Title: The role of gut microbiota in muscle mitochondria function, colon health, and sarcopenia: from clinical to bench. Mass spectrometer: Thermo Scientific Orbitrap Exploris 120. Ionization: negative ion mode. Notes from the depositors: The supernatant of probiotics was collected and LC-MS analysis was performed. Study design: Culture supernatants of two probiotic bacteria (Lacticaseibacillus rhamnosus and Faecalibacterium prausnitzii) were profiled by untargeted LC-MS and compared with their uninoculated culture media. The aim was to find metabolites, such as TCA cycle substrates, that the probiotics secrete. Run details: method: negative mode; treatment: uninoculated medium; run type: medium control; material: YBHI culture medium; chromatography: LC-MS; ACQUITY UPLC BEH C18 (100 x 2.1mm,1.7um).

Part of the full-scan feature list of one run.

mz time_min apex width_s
628.3 3.91 1.4e6 11
224.1 3.91 1.2e6 4
483.1 3.91 1.1e6 5
570.2 3.91 9.0e5 3
279.6 3.91 7.0e5 3
735.8 3.91 6.9e5 3
439.1 3.91 5.8e5 9
287.1 3.91 5.3e5 3
655.3 3.91 4.6e5 3
348.1 3.91 3.8e5 6
748.3 3.91 3.4e5 2
284.6 3.91 3.3e5 2
694.3 3.91 2.5e5 5
663.3 3.92 2.7e6 3
407.2 3.92 2.2e6 3
663.8 3.92 1.9e6 3
336.0 3.92 1.0e6 3
968.0 3.92 6.2e5 5
465.2 3.92 5.3e5 3
968.5 3.92 4.8e5 5
967.5 3.92 4.6e5 6
688.2 3.92 4.1e5 4
458.2 3.92 3.9e5 8
300.1 3.92 2.5e5 3
540.2 3.92 2.3e5 3
299.1 3.92 2.1e5 3
525.3 3.92 2.0e5 7
646.3 3.93 2.8e6 3
433.2 3.93 1.8e6 3
452.2 3.93 1.8e6 3
373.2 3.93 1.7e6 9
363.2 3.93 1.4e6 3
322.6 3.93 1.3e6 3
727.3 3.93 1.2e6 3
249.1 3.93 1.2e6 3
610.1 3.93 8.6e5 2
452.7 3.93 7.0e5 3
276.1 3.93 6.9e5 5
574.2 3.93 6.0e5 11
729.3 3.93 5.8e5 4
905.4 3.93 5.4e5 3
558.2 3.93 4.4e5 5
359.7 3.93 3.9e5 3
305.0 3.93 3.7e5 3
450.1 3.93 3.3e5 3
353.1 3.93 2.8e5 5
381.2 3.93 2.0e5 5
165.1 3.93 1.8e5 61
720.3 3.94 2.8e6 4
720.8 3.94 2.3e6 4
866.4 3.94 2.0e6 3
304.5 3.94 1.5e6 3
382.1 3.94 1.4e6 3
344.1 3.94 1.1e6 3
317.1 3.94 7.7e5 4
469.1 3.94 7.6e5 3
343.7 3.94 6.8e5 5
296.6 3.94 6.6e5 3
480.2 3.94 3.4e5 4
469.2 3.94 3.2e5 3
291.6 3.94 3.1e5 3
740.4 3.94 3.1e5 5
422.2 3.94 2.5e5 2
616.3 3.94 1.9e5 7
379.7 3.94 1.8e5 4
431.1 3.95 1.2e6 11
602.2 3.95 7.5e5 3
188.0 3.95 5.5e5 3
301.1 3.95 5.3e5 3
173.1 3.95 5.2e5 3
598.3 3.95 3.5e5 4
178.1 3.95 3.3e5 3
479.9 3.95 2.6e5 4
749.8 3.95 2.4e5 3
760.4 3.95 2.0e5 3
913.5 3.95 1.8e5 3
153.0 3.95 1.8e5 4
456.2 3.95 1.5e5 6
223.0 3.97 2.0e6 3
324.5 3.97 1.6e6 4
385.1 3.97 1.2e6 3
438.6 3.97 8.7e5 3
1134.7 3.97 8.2e5 4
587.3 3.97 6.6e5 3
411.1 3.97 4.9e5 6
229.0 3.97 4.6e5 3
515.2 3.97 4.3e5 3
487.7 3.97 3.9e5 3
650.1 3.97 3.4e5 4
420.7 3.97 3.3e5 3
642.3 3.97 3.3e5 3
461.7 3.97 2.5e5 3
340.1 3.97 2.3e5 3
494.7 3.97 1.6e5 5
523.2 3.98 2.2e6 3
611.2 3.98 1.9e6 3
189.1 3.98 1.0e6 3
331.2 3.98 8.0e5 9
327.0 3.98 5.9e5 3
702.3 3.98 5.8e5 3
350.7 3.98 4.7e5 3
293.1 3.98 3.8e5 3
200.1 3.98 3.1e5 5
314.6 3.98 2.9e5 4
351.2 3.98 2.1e5 4
473.2 3.99 2.9e6 9
688.3 3.99 2.3e6 4
293.6 3.99 1.6e6 3
503.2 3.99 1.3e6 3
372.1 3.99 1.1e6 3
283.1 3.99 1.1e6 3
530.2 3.99 1.0e6 7
185.1 3.99 6.5e5 3
329.1 3.99 6.0e5 3
297.1 3.99 5.7e5 3
521.2 3.99 5.7e5 4
584.2 3.99 5.5e5 7
627.3 3.99 5.4e5 3
733.3 3.99 5.1e5 5
427.2 3.99 4.8e5 4
294.1 3.99 4.3e5 4
262.1 3.99 4.3e5 5
658.3 3.99 4.0e5 3
310.1 3.99 3.6e5 3
571.2 3.99 3.2e5 13
712.3 3.99 2.7e5 3
738.3 3.99 2.5e5 5
633.3 3.99 2.4e5 3
334.7 3.99 1.6e5 4
629.3 4.00 1.5e6 3
296.0 4.00 9.8e5 3
609.3 4.00 7.6e5 5
366.1 4.00 4.4e5 4
620.2 4.00 3.5e5 4
386.2 4.00 3.3e5 3
682.8 4.00 3.0e5 3
494.2 4.00 2.6e5 17
313.1 4.00 2.4e5 3
427.7 4.00 2.1e5 5
441.7 4.00 1.6e5 4
209.0 4.00 1.5e5 3
704.3 4.01 2.8e6 3
351.7 4.01 1.8e6 3
193.0 4.01 1.3e6 9
352.2 4.01 5.2e5 3
674.3 4.01 4.4e5 3
371.1 4.01 4.1e5 7
243.6 4.01 4.0e5 2
605.2 4.01 3.2e5 3
269.1 4.01 2.9e5 3
309.6 4.01 2.4e5 3
557.7 4.01 2.3e5 3
549.3 4.01 2.0e5 5
421.1 4.01 1.9e5 11
328.6 4.01 1.9e5 5
440.2 4.01 1.8e5 5
495.7 4.01 1.5e5 3
663.2 4.02 1.1e6 3
345.1 4.02 8.8e5 4
327.2 4.02 8.3e5 3
766.3 4.02 6.7e5 5
272.1 4.02 6.4e5 4
766.8 4.02 5.8e5 4
406.2 4.02 4.9e5 5
395.2 4.02 4.8e5 4
270.1 4.02 4.3e5 3
658.3 4.02 3.9e5 4
755.4 4.02 3.7e5 4
667.3 4.02 3.7e5 5
667.8 4.02 3.5e5 3
673.3 4.02 2.7e5 3
774.3 4.02 2.2e5 4
211.0 4.02 1.9e5 8
519.2 4.02 1.8e5 5
260.1 4.03 3.1e6 3
426.7 4.03 1.8e6 3
613.3 4.03 1.3e6 5
459.2 4.03 1.1e6 7
854.4 4.03 1.1e6 3
308.1 4.03 1.0e6 5
517.2 4.03 7.4e5 5
610.3 4.03 5.6e5 4
394.2 4.03 3.0e5 4
661.3 4.03 2.6e5 3
412.2 4.03 2.3e5 2
789.4 4.03 2.0e5 5
716.3 4.03 1.7e5 8
394.7 4.03 1.6e5 3
681.3 4.03 1.5e5 8
746.4 4.03 1.4e5 5
244.1 4.04 3.1e6 3
557.2 4.04 2.6e6 3
202.0 4.04 8.9e5 3
514.2 4.04 8.7e5 4
357.1 4.04 8.2e5 4
315.1 4.04 7.2e5 3
471.2 4.04 5.6e5 4
314.0 4.04 5.6e5 3
255.2 4.04 5.0e5 14
485.2 4.04 4.5e5 6
606.3 4.04 3.9e5 4
356.1 4.04 3.6e5 4
585.3 4.04 3.3e5 3
542.2 4.04 3.2e5 4
361.7 4.04 2.9e5 3
724.3 4.04 2.7e5 2
617.2 4.04 2.7e5 6
455.0 4.04 2.0e5 11
449.6 4.04 1.6e5 3
745.3 4.04 1.5e5 7
628.3 4.04 1.5e5 3
295.0 4.04 1.5e5 3
574.8 4.05 2.1e6 4
583.2 4.05 1.1e6 5
229.1 4.05 9.9e5 3
580.8 4.05 9.2e5 4
602.2 4.05 6.3e5 3
1149.6 4.05 6.3e5 4
303.1 4.05 5.8e5 4
171.0 4.05 5.6e5 4
273.1 4.05 3.7e5 4
561.8 4.05 3.2e5 3
186.0 4.05 3.1e5 4
825.4 4.05 3.1e5 4
306.1 4.05 2.7e5 3
701.3 4.05 2.2e5 3
744.3 4.05 2.0e5 3
326.1 4.05 1.9e5 3
607.2 4.06 1.2e6 3
242.1 4.06 7.9e5 5
360.1 4.06 7.7e5 4
359.2 4.06 7.5e5 5
358.1 4.06 7.3e5 5
657.3 4.06 6.4e5 5
411.1 4.06 5.1e5 4
714.3 4.06 3.7e5 4
715.3 4.06 3.1e5 3
184.1 4.06 3.1e5 4
411.2 4.06 2.5e5 5
509.2 4.06 2.3e5 4
562.3 4.06 1.8e5 3
434.1 4.06 1.6e5 4
461.2 4.08 2.1e6 3
470.2 4.08 8.8e5 3
698.3 4.08 8.2e5 3
469.2 4.08 6.0e5 3
685.3 4.08 5.4e5 5
284.1 4.08 4.9e5 3
470.7 4.08 4.4e5 3
438.1 4.08 3.1e5 5
442.2 4.08 2.9e5 3
452.1 4.08 2.7e5 5
941.5 4.08 2.4e5 3
406.2 4.08 1.6e5 3
223.0 4.09 3.2e6 3
445.2 4.09 1.2e6 6
609.3 4.09 1.0e6 3
457.2 4.09 6.3e5 5
392.1 4.09 5.2e5 3
188.0 4.09 4.6e5 3
711.4 4.09 4.3e5 3
538.2 4.09 4.0e5 4
731.3 4.09 3.9e5 4
294.1 4.09 3.6e5 3
365.2 4.09 3.0e5 3
145.1 4.09 2.9e5 3
230.1 4.09 2.8e5 3
538.7 4.09 2.6e5 3
491.2 4.09 2.0e5 2
670.3 4.09 1.9e5 3
449.2 4.09 1.5e5 6
332.1 4.10 2.9e6 3
317.1 4.10 1.8e6 3
314.6 4.10 1.1e6 3
246.1 4.10 1.1e6 3
651.3 4.10 1.0e6 3
609.8 4.10 6.9e5 3
420.7 4.10 3.0e5 3
313.1 4.10 2.9e5 3
469.6 4.10 2.2e5 3
200.1 4.10 2.2e5 3
360.7 4.10 1.6e5 3
514.1 4.11 2.6e6 3
463.2 4.11 2.2e6 3
120.0 4.11 1.7e6 5
573.3 4.11 1.4e6 3
415.1 4.11 1.4e6 3
644.3 4.11 1.2e6 3
439.1 4.11 1.1e6 3
337.0 4.11 6.3e5 3
357.2 4.11 5.1e5 3
321.0 4.11 5.0e5 2
216.9 4.11 4.8e5 3
601.8 4.11 4.7e5 3
286.1 4.11 4.4e5 4
527.1 4.11 4.3e5 5
152.0 4.11 3.4e5 7
494.7 4.11 3.3e5 3
749.3 4.11 2.3e5 3
671.2 4.11 2.2e5 5
410.1 4.11 1.8e5 3
535.2 4.11 1.7e5 4
495.2 4.11 1.7e5 5
558.7 4.11 1.6e5 3
543.2 4.11 1.6e5 7
842.4 4.11 1.6e5 4
600.2 4.11 1.4e5 18
348.7 4.11 1.4e5 5
371.2 4.12 1.8e6 2
174.9 4.12 1.3e6 3
462.2 4.12 1.2e6 3
516.1 4.12 9.2e5 2
324.0 4.12 8.5e5 3
288.0 4.12 6.1e5 3
444.2 4.12 5.5e5 3
561.2 4.12 3.0e5 5
437.2 4.12 2.9e5 3
649.0 4.12 2.8e5 3
586.2 4.12 2.8e5 7
252.9 4.12 2.8e5 5
189.1 4.12 2.6e5 3
324.5 4.12 2.3e5 3
486.2 4.12 1.8e5 3
256.1 4.13 1.4e6 3
215.0 4.13 1.4e6 3
499.2 4.13 1.1e6 3
477.1 4.13 8.1e5 2
358.2 4.13 6.8e5 3
259.0 4.13 6.4e5 6
370.0 4.13 6.3e5 3
762.4 4.13 5.7e5 4
597.1 4.13 5.3e5 2
269.0 4.13 5.0e5 3
469.1 4.13 4.9e5 4
717.3 4.13 4.7e5 3
353.1 4.13 4.3e5 3
331.1 4.13 4.1e5 5
587.2 4.13 3.8e5 3
283.3 4.13 3.0e5 12
181.0 4.13 2.3e5 3
615.8 4.13 2.2e5 5
481.1 4.13 1.9e5 7
566.3 4.14 2.2e6 3
319.1 4.14 2.1e6 3
566.8 4.14 1.3e6 3
379.1 4.14 1.3e6 3
433.1 4.14 8.4e5 3
592.2 4.14 7.3e5 5
373.2 4.14 5.7e5 3
457.2 4.14 4.2e5 4
615.3 4.14 3.5e5 6
433.7 4.14 3.1e5 3
382.1 4.14 2.8e5 3
765.3 4.14 2.7e5 3
217.1 4.14 2.3e5 4
772.3 4.14 2.0e5 4
661.3 4.14 2.0e5 2
424.7 4.14 1.9e5 5
420.2 4.14 1.7e5 3
212.1 4.14 1.6e5 5
718.8 4.14 1.5e5 3
102.1 4.14 1.5e5 11
540.2 4.14 1.4e5 5
334.1 4.15 2.2e6 3
502.2 4.15 1.9e6 3
345.1 4.15 1.4e6 5
647.2 4.15 6.7e5 2
458.1 4.15 6.2e5 4
516.2 4.15 4.8e5 4
247.0 4.15 4.4e5 5
441.2 4.15 3.4e5 3
576.2 4.15 3.3e5 3
472.2 4.15 3.2e5 3
758.3 4.15 3.1e5 3
458.6 4.15 2.7e5 3
426.6 4.15 2.5e5 3
348.1 4.15 1.7e5 3
883.4 4.15 1.6e5 3
461.2 4.16 2.3e6 3
343.0 4.16 2.1e6 3
290.1 4.16 1.3e6 4
409.1 4.16 7.3e5 4
79.0 4.16 6.6e5 5
418.1 4.16 5.8e5 3
411.0 4.16 5.3e5 4
157.0 4.16 4.9e5 3
525.2 4.16 3.4e5 2
513.1 4.16 3.1e5 4
655.8 4.16 3.0e5 4
338.0 4.16 2.6e5 3
697.3 4.16 2.4e5 3
414.2 4.16 1.7e5 4
498.2 4.16 1.7e5 5
856.4 4.18 9.1e5 3
432.1 4.18 7.1e5 7
460.2 4.18 6.6e5 8
391.1 4.18 5.9e5 3
365.1 4.18 5.3e5 6
419.1 4.18 3.7e5 5
663.3 4.18 2.5e5 5
